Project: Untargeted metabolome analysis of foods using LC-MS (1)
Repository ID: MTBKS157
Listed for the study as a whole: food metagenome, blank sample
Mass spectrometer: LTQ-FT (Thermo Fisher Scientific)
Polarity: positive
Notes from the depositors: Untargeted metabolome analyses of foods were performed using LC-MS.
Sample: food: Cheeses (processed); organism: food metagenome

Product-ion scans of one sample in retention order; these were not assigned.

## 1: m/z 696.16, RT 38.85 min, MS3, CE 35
m/z  norm. int.
245.036  41
508.009  51
542.435  43
565.428  144
574.048  999
580.403  63
620.862  69
629.937  346
630.621  206
647.610  59
674.496  50
687.392  233
688.039  90

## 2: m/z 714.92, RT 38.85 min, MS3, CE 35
m/z  norm. int.
507.837  41
530.356  41
620.946  250
621.562  77
630.062  999
631.207  178
641.418  56
656.913  79
665.205  107
665.868  63
700.975  100
705.821  297
706.480  129

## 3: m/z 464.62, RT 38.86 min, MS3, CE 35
m/z  norm. int.
217.147  870
218.132  46
245.114  999
246.028  74
329.143  61
334.242  44
383.265  364
393.885  42
403.479  116
411.278  49
426.405  64
449.343  80
452.670  223

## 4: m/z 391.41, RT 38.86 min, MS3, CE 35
m/z  norm. int.
155.985  64
217.115  78
245.114  999
306.775  72
366.253  211
382.770  396
383.615  129

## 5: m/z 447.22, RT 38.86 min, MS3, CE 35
m/z  norm. int.
245.077  49
326.292  777
340.261  102
407.362  999

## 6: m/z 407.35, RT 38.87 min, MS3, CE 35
m/z  norm. int.
129.109  159
226.145  999
244.155  104
310.132  60
372.335  52
389.435  161
390.225  53

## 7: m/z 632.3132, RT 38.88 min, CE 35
m/z  norm. int.
197.016  42
224.992  94
241.005  126
243.146  134
259.059  372
261.169  79
354.165  286
372.199  393
390.147  174
455.203  78
465.237  72
483.140  999
501.282  809
568.090  57
578.151  62
586.336  51
596.219  391
614.238  869

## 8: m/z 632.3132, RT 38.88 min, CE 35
m/z  norm. int.
225.000  83
241.073  148
243.104  126
259.111  406
260.094  99
261.114  105
354.103  251
355.141  94
372.173  345
373.270  118
390.134  190
391.268  53
455.089  48
465.198  81
483.143  999
484.181  383
501.228  814
502.326  330
568.133  79
569.088  54
578.168  62
586.263  61
596.223  398
597.258  215
614.258  921
615.309  572

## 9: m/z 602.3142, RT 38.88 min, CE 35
m/z  norm. int.
244.114  56
358.173  79
443.251  92
454.226  44
471.222  999
584.321  102
585.288  194

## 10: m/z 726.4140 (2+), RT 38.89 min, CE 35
m/z  norm. int.
632.598  52
641.524  999
660.991  41
970.635  165
1071.659  77

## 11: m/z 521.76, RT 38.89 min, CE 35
m/z  norm. int.
171.061  186
233.139  44
245.028  130
261.018  306
317.795  143
383.013  45
391.338  999
392.362  59
408.230  574
409.371  67
434.395  89
437.355  308
439.825  199
440.466  75
441.380  119
448.341  72
449.430  48
455.258  362
455.987  208
465.673  423
466.777  184
480.495  46
488.406  160
498.842  44
502.567  100
503.384  492
512.611  565
513.461  106

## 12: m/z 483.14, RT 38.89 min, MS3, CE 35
m/z  norm. int.
224.962  99
241.130  478
259.125  999
354.121  166
437.280  48
465.168  445

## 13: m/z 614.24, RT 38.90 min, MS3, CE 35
m/z  norm. int.
243.033  68
259.169  177
261.189  44
354.201  270
356.319  84
372.209  284
390.016  41
465.066  94
467.206  136
483.268  999
501.083  68
550.194  84
569.033  52
578.258  85
586.467  160
596.260  939

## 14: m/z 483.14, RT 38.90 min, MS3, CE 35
m/z  norm. int.
225.134  100
241.155  396
259.122  999
354.165  210
455.083  51
465.089  360

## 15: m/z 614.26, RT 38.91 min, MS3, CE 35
m/z  norm. int.
243.206  69
259.156  170
260.979  58
354.182  168
372.233  244
390.293  41
465.231  88
467.267  141
483.206  999
550.263  43
568.119  112
578.288  124
586.410  115
596.307  917

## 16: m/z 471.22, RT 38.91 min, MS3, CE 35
m/z  norm. int.
226.101  98
228.149  144
244.015  623
322.279  124
339.060  62
340.193  109
341.201  83
357.320  116
358.219  999
367.394  58
385.276  72
419.305  80
425.275  58
426.289  104
435.411  42
436.214  217
437.288  48
443.267  504
453.223  519
454.231  978

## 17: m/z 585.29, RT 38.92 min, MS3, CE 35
m/z  norm. int.
182.924  40
216.155  57
225.974  98
243.209  105
244.101  160
244.993  49
288.197  57
324.156  304
340.122  100
341.243  999
342.209  44
358.134  68
359.196  46
407.290  129
435.038  142
436.150  44
453.278  538
454.177  179
455.351  54
470.583  99
471.306  183
472.264  75
498.233  97
521.648  47
522.398  440
532.162  181
539.302  816
540.403  539
549.302  146
550.303  488
556.218  48
566.682  215
567.351  737
568.363  666

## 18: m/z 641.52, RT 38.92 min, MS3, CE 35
m/z  norm. int.
210.969  120
312.209  481
470.830  47
485.969  55
510.489  47
512.086  71
518.806  71
527.493  230
536.510  638
545.447  76
561.963  44
567.138  143
575.906  583
615.390  48
619.057  52
623.324  70
624.088  70
632.456  999
633.093  347

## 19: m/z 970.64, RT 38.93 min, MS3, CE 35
m/z  norm. int.
426.246  64
530.261  56
554.453  46
566.421  56
582.595  49
624.831  81
642.668  52
659.453  72
677.414  92
694.574  78
711.496  168
794.702  85
811.661  90
822.383  91
839.453  337
840.527  53
855.321  91
857.675  954
874.545  50
882.632  60
892.419  53
908.429  246
910.905  98
926.639  579
934.436  73
935.690  139
952.601  999
953.710  746

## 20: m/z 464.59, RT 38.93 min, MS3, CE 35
m/z  norm. int.
217.145  609
218.139  110
227.229  91
245.100  999
246.050  84
382.923  66
403.040  141
443.693  77
452.590  225

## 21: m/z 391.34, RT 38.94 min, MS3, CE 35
m/z  norm. int.
120.130  104
126.223  84
217.225  88
244.566  229
245.379  136
260.780  42
269.306  45
302.165  88
317.761  938
318.371  252
334.428  203
335.056  193
382.608  999
383.534  165

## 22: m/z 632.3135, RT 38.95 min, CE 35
m/z  norm. int.
225.034  101
241.109  115
243.106  91
259.080  277
261.110  72
354.179  290
372.246  342
390.222  157
465.330  61
483.168  999
501.287  591
568.182  61
578.253  47
596.210  343
614.248  703

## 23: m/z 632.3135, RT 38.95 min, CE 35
m/z  norm. int.
225.086  111
241.089  185
242.032  46
243.196  116
259.144  416
260.075  104
261.070  91
354.145  309
355.229  129
372.155  447
373.173  186
390.122  202
391.266  64
455.058  42
465.160  101
466.100  75
483.187  999
484.138  623
501.180  774
502.188  443
568.115  47
569.055  58
578.248  56
586.278  44
587.297  65
596.327  395
597.234  243
614.297  956
615.330  651

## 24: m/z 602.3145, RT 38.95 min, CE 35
m/z  norm. int.
358.121  85
443.287  97
454.170  40
471.233  999
584.361  109
585.302  187

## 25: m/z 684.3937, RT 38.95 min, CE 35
m/z  norm. int.
230.095  335
243.031  61
342.169  63
356.158  230
427.223  247
455.185  999
552.333  55

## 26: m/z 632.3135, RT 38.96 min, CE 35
m/z  norm. int.
224.984  51
226.033  52
241.062  57
242.183  46
243.057  85
244.193  44
259.164  183
260.158  190
261.124  143
262.028  43
354.065  75
355.082  127
356.183  197
372.263  140
373.224  184
374.253  246
390.177  60
391.254  108
392.137  79
456.247  49
457.282  76
466.348  42
467.303  45
483.229  218
484.137  354
485.229  873
501.252  74
502.259  295
503.275  626
570.164  100
580.138  41
588.213  112
598.196  393
614.402  42
616.187  999

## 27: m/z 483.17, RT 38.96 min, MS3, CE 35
m/z  norm. int.
225.047  66
241.134  459
259.067  999
326.121  53
354.241  215
438.005  68
465.237  323

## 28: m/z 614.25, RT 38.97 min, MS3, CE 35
m/z  norm. int.
225.673  51
241.298  58
243.151  54
259.159  178
354.110  213
372.036  197
390.205  61
422.202  49
465.090  69
467.398  135
483.245  999
508.799  44
568.127  45
578.249  175
586.246  144
596.188  926

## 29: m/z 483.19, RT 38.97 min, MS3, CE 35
m/z  norm. int.
225.059  176
241.109  539
259.163  999
354.154  157
437.947  90
455.318  48
465.249  271

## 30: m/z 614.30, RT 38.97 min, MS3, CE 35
m/z  norm. int.
241.076  67
243.184  63
259.116  211
261.173  59
354.124  154
356.350  41
372.235  251
390.278  55
438.043  41
465.182  95
467.324  148
483.095  999
550.318  70
568.165  160
569.283  51
578.076  132
586.204  69
595.733  93
596.339  848

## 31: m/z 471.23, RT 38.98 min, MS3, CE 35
m/z  norm. int.
226.055  59
228.083  146
243.998  560
322.102  95
339.106  72
340.217  116
341.186  65
358.087  999
367.259  53
385.160  72
419.227  54
425.333  51
426.200  113
435.531  77
436.226  167
437.236  55
443.275  452
453.299  520
454.243  960

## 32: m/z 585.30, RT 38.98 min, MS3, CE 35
m/z  norm. int.
226.068  234
243.977  104
261.061  62
323.150  69
324.161  163
340.281  148
341.240  872
342.325  139
358.167  124
359.315  195
408.067  111
410.229  63
425.139  189
435.211  244
452.496  254
453.246  733
454.252  132
456.283  80
470.278  61
471.326  338
472.203  126
498.372  110
504.325  106
506.729  66
521.084  98
522.408  429
532.223  120
539.182  594
540.298  567
549.328  102
550.257  422
557.085  193
557.773  65
566.362  148
567.351  999
568.288  862

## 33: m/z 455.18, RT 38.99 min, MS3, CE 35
m/z  norm. int.
213.040  106
243.121  95
323.977  59
342.029  312
356.234  490
427.308  999
437.224  42

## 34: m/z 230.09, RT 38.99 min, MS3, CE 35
m/z  norm. int.
69.961  109
133.006  323
212.082  114
213.134  999

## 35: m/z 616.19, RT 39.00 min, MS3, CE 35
m/z  norm. int.
224.984  100
243.036  220
244.146  43
259.180  108
260.090  121
260.898  62
262.197  54
278.146  49
338.155  44
354.129  121
355.248  374
356.283  167
372.488  246
373.369  106
374.375  265
423.940  57
439.676  80
440.454  53
448.980  57
466.150  132
467.485  90
468.325  96
469.212  174
483.321  71
484.262  150
485.214  777
560.719  100
562.653  94
569.915  117
579.678  42
580.349  141
588.275  177
597.478  200
598.365  999

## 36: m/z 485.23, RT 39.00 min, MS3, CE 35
m/z  norm. int.
156.939  85
224.003  64
226.760  61
241.114  339
242.159  797
243.113  378
244.854  52
259.213  859
260.117  825
261.172  999
325.919  170
354.110  90
355.656  281
356.354  464
412.172  65
439.087  159
440.375  47
457.095  224
467.155  592

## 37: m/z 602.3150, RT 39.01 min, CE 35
m/z  norm. int.
244.080  48
358.156  98
443.287  83
454.177  42
471.212  999
584.344  92
585.305  212

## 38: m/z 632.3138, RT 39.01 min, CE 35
m/z  norm. int.
225.041  126
225.983  42
241.163  168
243.127  124
244.207  51
259.092  472
260.141  154
261.113  111
262.204  51
354.163  320
355.291  193
372.154  438
373.218  242
390.224  225
391.314  109
456.142  53
465.181  79
466.215  99
483.163  946
484.176  867
501.250  797
502.253  619
568.124  47
569.167  58
579.285  88
586.391  66
587.486  56
596.281  325
597.257  466
614.279  715
615.242  999

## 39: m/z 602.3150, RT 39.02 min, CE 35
m/z  norm. int.
244.049  42
358.178  79
359.165  41
443.202  75
454.233  52
471.235  999
472.326  210
584.410  95
585.303  207
586.295  60

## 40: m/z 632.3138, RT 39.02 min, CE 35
m/z  norm. int.
197.061  49
225.096  110
226.020  60
227.046  44
241.130  94
243.104  146
244.142  66
245.141  47
259.076  333
260.094  231
261.099  272
262.102  81
354.006  127
355.094  184
356.203  182
372.184  128
373.169  242
374.194  241
390.205  128
391.181  110
392.189  138
466.108  70
467.220  127
483.209  286
484.293  648
485.253  788
501.281  236
502.255  370
503.176  709
570.200  87
588.433  74
597.440  138
598.269  320
614.465  59
615.253  285
616.328  999
